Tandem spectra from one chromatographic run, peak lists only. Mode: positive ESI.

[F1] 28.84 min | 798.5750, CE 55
742.987 100
572.717 83
518.002 74
367.436 73
458.555 73
114.843 72
223.025 71
220.220 67
180.208 64
89.937 60

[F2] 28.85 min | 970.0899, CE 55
684.888 100
434.980 90
280.989 85
166.913 73

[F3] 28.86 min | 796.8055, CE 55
415.894 100
411.073 98
244.926 81
106.880 78

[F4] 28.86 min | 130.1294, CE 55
62.553 100
71.581 86
115.095 74
90.872 69
65.113 64
66.505 62
50.600 61

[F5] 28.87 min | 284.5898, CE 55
101.107 100
66.236 85
81.416 85
80.678 82

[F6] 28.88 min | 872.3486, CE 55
730.461 100
806.833 81
583.525 75
227.786 65
119.922 63
311.030 61
312.754 61
139.079 55

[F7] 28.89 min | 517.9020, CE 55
427.440 100
162.528 94
326.447 89
111.923 82
87.820 71
62.830 67
51.608 62

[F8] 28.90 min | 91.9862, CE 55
81.907 100
81.527 98
54.285 98
77.456 94
80.582 88

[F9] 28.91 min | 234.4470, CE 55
94.705 100
149.291 97
105.626 95
130.389 93
98.865 90
139.179 90
59.533 85
52.662 81
80.354 78
53.930 76

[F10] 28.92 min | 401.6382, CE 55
170.102 100
356.352 96
354.996 86
139.949 77
315.242 72
303.017 71
59.076 65

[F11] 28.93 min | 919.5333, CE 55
421.477 100
502.522 85
459.304 81
883.932 80
541.406 80
652.074 79
443.268 78
143.821 73
270.146 68
409.966 68
217.216 67
283.039 65
75.027 63

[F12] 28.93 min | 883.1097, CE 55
779.843 100
562.247 96
134.758 76
69.361 73
66.236 66

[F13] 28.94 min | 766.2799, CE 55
116.147 100
293.068 95
322.193 92
100.105 91
91.987 89
167.091 82

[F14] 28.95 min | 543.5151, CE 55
316.957 100
118.213 86
104.895 80
53.198 79
370.596 77
122.704 73
53.868 65

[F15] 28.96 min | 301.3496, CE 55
102.100 100
118.035 99
113.081 93
191.281 88
161.235 85
79.767 82

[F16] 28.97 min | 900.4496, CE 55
604.430 100
500.910 87
199.407 85
107.347 73
403.778 69
66.839 69
63.308 68

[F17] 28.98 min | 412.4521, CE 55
222.604 100
238.682 76
85.643 70
263.506 62
56.869 60
66.098 59

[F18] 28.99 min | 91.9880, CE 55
85.232 100
77.797 94
80.534 94
89.655 89
55.864 73
52.130 70

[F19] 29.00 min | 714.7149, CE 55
640.534 100
182.828 83
267.275 81
203.255 75
143.821 73

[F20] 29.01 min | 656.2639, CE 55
316.091 100
74.976 94
257.089 93
112.820 91
133.442 89
68.165 83
58.713 71
63.702 69

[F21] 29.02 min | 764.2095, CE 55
623.117 100
712.555 75
443.363 69
164.046 60

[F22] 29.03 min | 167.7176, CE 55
98.331 100
91.988 98
71.667 97
79.417 95
107.911 93
125.209 89
57.780 83
51.235 78

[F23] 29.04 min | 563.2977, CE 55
85.916 100
429.754 99
259.169 98
139.099 86

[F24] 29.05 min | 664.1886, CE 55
566.035 100
141.921 98
258.358 90
121.187 88
144.799 75
65.862 73

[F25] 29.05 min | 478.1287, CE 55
276.934 100
206.686 98
137.522 98
280.553 95
63.907 90
178.980 88
71.575 81

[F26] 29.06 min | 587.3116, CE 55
138.941 100
368.332 98
379.701 89
119.948 84
74.928 74

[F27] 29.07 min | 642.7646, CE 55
489.347 100
293.076 93
187.953 88
388.149 84
142.910 84
464.879 82
91.986 81

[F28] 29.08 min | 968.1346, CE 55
570.980 100
552.802 99
809.675 98
763.092 94
506.143 94
528.395 89
408.787 88
432.278 83
505.141 79

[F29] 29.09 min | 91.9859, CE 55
55.922 100
89.737 88

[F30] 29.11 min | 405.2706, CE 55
150.453 100
60.445 97
88.256 90
79.296 90
95.298 89
121.453 86
136.857 83
54.293 75

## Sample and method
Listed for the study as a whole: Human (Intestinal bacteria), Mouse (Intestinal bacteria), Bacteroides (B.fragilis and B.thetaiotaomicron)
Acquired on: Thermo Q-Exactive HF
Preparation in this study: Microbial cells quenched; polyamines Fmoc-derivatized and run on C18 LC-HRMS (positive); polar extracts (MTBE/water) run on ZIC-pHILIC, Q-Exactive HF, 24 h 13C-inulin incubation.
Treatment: 13C-labelled inulin tracer
Time: 24 h
Material: culture medium supernatant
Method: Fmoc-derivatization-LC-HRMS
Study: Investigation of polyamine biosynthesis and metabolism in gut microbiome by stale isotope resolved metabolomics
